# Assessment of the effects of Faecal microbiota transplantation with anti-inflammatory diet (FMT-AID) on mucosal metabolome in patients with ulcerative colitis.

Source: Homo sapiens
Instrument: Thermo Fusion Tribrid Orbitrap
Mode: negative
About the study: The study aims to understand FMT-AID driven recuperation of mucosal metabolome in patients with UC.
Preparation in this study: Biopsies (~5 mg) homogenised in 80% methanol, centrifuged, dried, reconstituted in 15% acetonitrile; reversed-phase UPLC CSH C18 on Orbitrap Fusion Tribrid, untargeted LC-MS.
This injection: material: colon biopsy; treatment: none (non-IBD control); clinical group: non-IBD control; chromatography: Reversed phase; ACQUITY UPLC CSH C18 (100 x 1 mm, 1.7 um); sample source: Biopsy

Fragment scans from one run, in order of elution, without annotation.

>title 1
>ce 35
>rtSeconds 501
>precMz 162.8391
(99.882,8)
(100.997,9)
(101.909,9)
(144.887,9)
(157.172,10)
(162.838,100)

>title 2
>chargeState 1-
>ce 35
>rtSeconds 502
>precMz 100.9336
(51.899,40)
(69.943,49)
(84.881,45)
(100.933,100)

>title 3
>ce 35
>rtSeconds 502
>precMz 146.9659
(61.988,100)
(89.024,4)
(90.940,2)
(98.872,3)
(100.933,5)
(100.937,2)
(102.931,20)
(102.937,5)
(102.948,5)
(108.057,3)
(108.953,2)
(146.965,6)

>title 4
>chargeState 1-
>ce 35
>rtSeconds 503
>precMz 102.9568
(59.765,97)
(60.097,94)
(61.138,87)
(64.490,89)
(73.928,100)
(74.396,86)
(93.219,95)

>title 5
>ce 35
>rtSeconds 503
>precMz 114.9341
(50.703,5)
(51.193,6)
(51.887,5)
(64.474,5)
(97.931,87)
(114.933,100)

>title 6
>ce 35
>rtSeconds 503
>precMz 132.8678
(99.925,15)
(100.933,61)
(101.923,2)
(101.933,2)
(102.931,26)
(102.937,5)
(115.920,100)
(132.867,19)

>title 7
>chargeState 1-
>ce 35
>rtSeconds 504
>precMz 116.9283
(99.925,96)
(100.925,6)
(116.928,100)

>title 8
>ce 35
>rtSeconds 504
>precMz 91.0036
(51.189,89)
(53.167,100)
(59.649,93)
(67.111,88)
(67.454,86)
(71.625,88)

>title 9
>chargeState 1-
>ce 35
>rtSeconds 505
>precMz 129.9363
(54.020,5)
(61.988,100)
(88.040,11)
(125.157,4)

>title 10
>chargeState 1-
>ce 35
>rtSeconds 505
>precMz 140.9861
(51.110,98)
(58.132,71)
(61.497,66)
(68.525,96)
(70.021,77)
(71.393,81)
(72.597,69)
(83.922,68)
(96.652,72)
(100.542,86)
(105.291,95)
(106.923,100)
(107.830,72)
(133.384,75)

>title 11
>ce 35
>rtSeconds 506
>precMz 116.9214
(99.925,100)
(100.925,6)

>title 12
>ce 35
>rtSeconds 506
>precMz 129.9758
(61.988,100)
(69.935,5)
(78.015,5)
(88.040,9)

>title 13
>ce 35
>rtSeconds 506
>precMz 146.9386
(55.011,3)
(61.988,100)
(90.118,3)
(100.925,4)
(100.933,3)
(102.931,23)
(102.937,4)
(102.948,5)
(118.151,3)

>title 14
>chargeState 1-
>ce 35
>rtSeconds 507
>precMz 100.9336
(52.865,82)
(56.509,91)
(57.722,90)
(69.567,100)
(72.859,96)
(87.425,96)

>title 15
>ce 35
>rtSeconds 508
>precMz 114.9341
(55.052,6)
(64.084,6)
(97.931,98)
(114.933,100)

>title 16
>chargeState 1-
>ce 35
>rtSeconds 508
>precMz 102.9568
(55.061,58)
(58.436,81)
(63.130,74)
(66.160,72)
(70.320,64)
(71.312,74)
(91.271,100)
(92.000,65)
(92.857,72)
(99.803,70)

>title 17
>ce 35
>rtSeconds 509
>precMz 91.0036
(50.823,93)
(51.176,100)
(69.048,81)

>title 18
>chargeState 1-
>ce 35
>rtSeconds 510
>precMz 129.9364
(54.072,5)
(61.988,100)
(88.040,10)

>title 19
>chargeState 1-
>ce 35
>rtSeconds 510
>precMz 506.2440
(79.957,3)
(124.007,100)
(136.007,6)
(506.241,5)

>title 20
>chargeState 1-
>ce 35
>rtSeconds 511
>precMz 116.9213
(99.925,100)
(100.925,6)

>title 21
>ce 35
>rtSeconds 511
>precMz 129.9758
(55.082,6)
(61.988,100)
(88.040,9)
(96.061,5)
(97.931,5)
(116.099,5)

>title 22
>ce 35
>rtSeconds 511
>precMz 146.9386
(53.035,3)
(61.988,100)
(89.023,4)
(100.933,5)
(102.931,24)
(102.948,4)

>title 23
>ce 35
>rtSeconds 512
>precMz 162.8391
(57.616,8)
(57.784,7)
(59.318,6)
(61.643,7)
(90.219,6)
(92.527,7)
(100.170,6)
(112.989,7)
(113.313,6)
(118.991,9)
(162.838,100)

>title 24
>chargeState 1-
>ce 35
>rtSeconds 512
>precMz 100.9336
(50.370,100)
(57.054,99)
(65.672,95)
(75.262,87)

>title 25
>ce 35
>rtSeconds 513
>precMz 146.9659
(50.008,3)
(52.972,3)
(61.988,100)
(88.095,3)
(89.024,5)
(100.925,5)
(100.933,7)
(102.931,25)
(102.937,7)
(102.948,6)
(115.027,3)
(132.821,3)
(146.965,5)

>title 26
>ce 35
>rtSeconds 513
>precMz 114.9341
(55.493,6)
(57.077,5)
(59.791,5)
(64.806,6)
(70.743,6)
(85.265,5)
(93.247,5)
(97.931,100)
(114.933,73)

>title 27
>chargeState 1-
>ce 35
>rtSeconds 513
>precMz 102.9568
(50.879,97)
(54.922,100)
(55.062,91)
(57.459,96)
(66.459,96)
(79.908,93)

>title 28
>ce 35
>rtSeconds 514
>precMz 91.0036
(50.010,93)
(52.071,89)
(82.052,100)

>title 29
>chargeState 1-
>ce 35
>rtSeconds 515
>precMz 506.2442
(79.957,3)
(124.007,100)
(136.007,4)
(506.240,4)

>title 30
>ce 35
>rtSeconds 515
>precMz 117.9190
(50.062,3)
(99.925,23)
(100.925,100)
(101.850,3)
(101.924,15)
(117.918,17)

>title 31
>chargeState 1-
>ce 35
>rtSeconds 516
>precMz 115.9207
(99.925,100)
(115.920,96)

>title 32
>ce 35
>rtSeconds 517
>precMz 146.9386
(61.988,100)
(89.024,5)
(100.933,8)
(102.931,24)
(102.937,6)
(102.948,5)

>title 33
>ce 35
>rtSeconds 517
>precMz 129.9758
(55.989,5)
(61.988,100)
(65.077,5)
(81.102,5)
(88.040,9)
(90.975,5)

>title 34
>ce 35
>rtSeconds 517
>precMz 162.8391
(106.066,8)
(118.029,11)
(142.170,7)
(162.838,100)

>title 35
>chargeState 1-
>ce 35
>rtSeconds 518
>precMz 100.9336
(60.772,62)
(73.848,71)
(81.693,71)
(90.711,66)
(100.933,100)

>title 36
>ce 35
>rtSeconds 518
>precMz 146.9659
(61.988,100)
(75.970,2)
(89.024,3)
(100.925,5)
(100.933,6)
(102.931,24)
(102.937,6)
(102.948,6)
(146.965,6)

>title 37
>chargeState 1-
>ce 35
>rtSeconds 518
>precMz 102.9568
(63.282,89)
(65.335,98)
(73.440,100)
(81.347,97)
(82.436,87)
(87.923,88)
(92.410,100)
(95.838,81)

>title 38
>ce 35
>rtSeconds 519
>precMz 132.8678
(83.930,2)
(99.925,15)
(100.933,60)
(102.931,28)
(102.937,5)
(115.920,100)
(132.867,15)

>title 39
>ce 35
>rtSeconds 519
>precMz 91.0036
(52.955,90)
(60.032,100)
(64.985,87)

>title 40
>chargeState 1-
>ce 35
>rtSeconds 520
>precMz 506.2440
(79.957,2)
(124.007,100)
(136.006,4)
(506.242,4)

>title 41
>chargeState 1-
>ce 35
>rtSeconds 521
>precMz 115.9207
(83.930,2)
(99.925,100)
(115.920,89)

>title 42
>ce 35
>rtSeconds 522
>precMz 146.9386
(57.034,3)
(61.988,100)
(76.048,3)
(89.024,4)
(100.933,5)
(102.931,24)
(102.948,6)
(103.021,3)

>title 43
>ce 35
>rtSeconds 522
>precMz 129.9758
(61.988,100)
(79.158,4)
(88.040,14)
(89.255,4)
(107.243,5)

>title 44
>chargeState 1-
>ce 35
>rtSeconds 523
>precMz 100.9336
(57.073,86)
(64.019,99)
(100.933,100)

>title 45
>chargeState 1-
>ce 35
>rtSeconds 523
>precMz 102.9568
(51.106,89)
(51.535,73)
(59.827,90)
(63.785,91)
(74.518,88)
(75.061,100)
(80.532,86)
(92.651,90)

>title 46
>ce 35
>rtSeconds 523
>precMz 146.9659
(61.890,2)
(61.988,100)
(64.083,3)
(66.901,3)
(68.077,3)
(79.892,3)
(100.028,3)
(100.925,3)
(100.933,7)
(102.931,21)
(102.937,5)
(102.948,5)
(146.965,3)

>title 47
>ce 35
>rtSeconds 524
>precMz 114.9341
(70.929,6)
(75.054,6)
(97.931,100)
(114.933,97)

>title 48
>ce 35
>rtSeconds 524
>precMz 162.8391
(94.924,6)
(118.029,9)
(118.991,7)
(162.838,100)

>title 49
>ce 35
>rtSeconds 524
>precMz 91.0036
(54.071,89)
(55.049,100)
(66.491,97)

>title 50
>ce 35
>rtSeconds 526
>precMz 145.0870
(83.930,3)
(99.081,3)
(99.925,9)
(100.933,100)
(115.920,3)
(116.928,3)
(145.086,2)

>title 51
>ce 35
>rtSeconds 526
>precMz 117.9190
(69.878,3)
(99.925,25)
(100.925,100)
(101.923,19)
(117.918,14)

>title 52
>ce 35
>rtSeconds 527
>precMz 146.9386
(61.988,100)
(73.032,3)
(77.894,3)
(89.024,5)
(100.933,8)
(102.931,25)
(102.937,4)
(102.948,4)
(108.110,3)

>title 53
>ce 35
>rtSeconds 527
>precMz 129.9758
(53.407,7)
(57.250,7)
(61.117,6)
(61.988,100)
(67.155,6)
(85.691,6)
(86.801,7)
(88.040,12)
(93.531,6)
(103.209,7)
(108.166,6)
(116.493,6)
(119.634,6)
(125.261,6)

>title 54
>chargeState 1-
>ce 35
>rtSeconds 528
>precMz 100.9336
(78.893,72)
(100.933,100)

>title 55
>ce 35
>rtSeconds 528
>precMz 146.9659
(61.988,100)
(82.086,3)
(89.024,4)
(100.925,4)
(100.933,4)
(102.931,21)
(102.937,10)
(102.948,8)
(146.965,5)

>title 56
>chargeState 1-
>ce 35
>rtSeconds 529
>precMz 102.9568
(50.116,93)
(50.317,76)
(51.215,76)
(51.490,100)
(53.072,81)
(68.874,77)
(85.995,83)
(95.135,94)
(101.281,81)

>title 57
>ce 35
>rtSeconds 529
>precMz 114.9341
(50.848,5)
(53.073,5)
(54.550,6)
(62.236,6)
(65.652,6)
(97.931,100)
(114.933,95)

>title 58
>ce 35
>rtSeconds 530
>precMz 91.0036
(56.763,86)
(76.412,96)
(86.671,100)
(87.818,85)

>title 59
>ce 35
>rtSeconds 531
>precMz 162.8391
(65.081,6)
(72.056,6)
(91.055,6)
(113.856,6)
(118.029,9)
(118.992,7)
(162.838,100)

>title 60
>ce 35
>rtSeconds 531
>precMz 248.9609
(60.935,2)
(92.919,18)
(108.021,3)
(112.985,100)
(136.909,19)
(175.106,2)
(180.899,4)
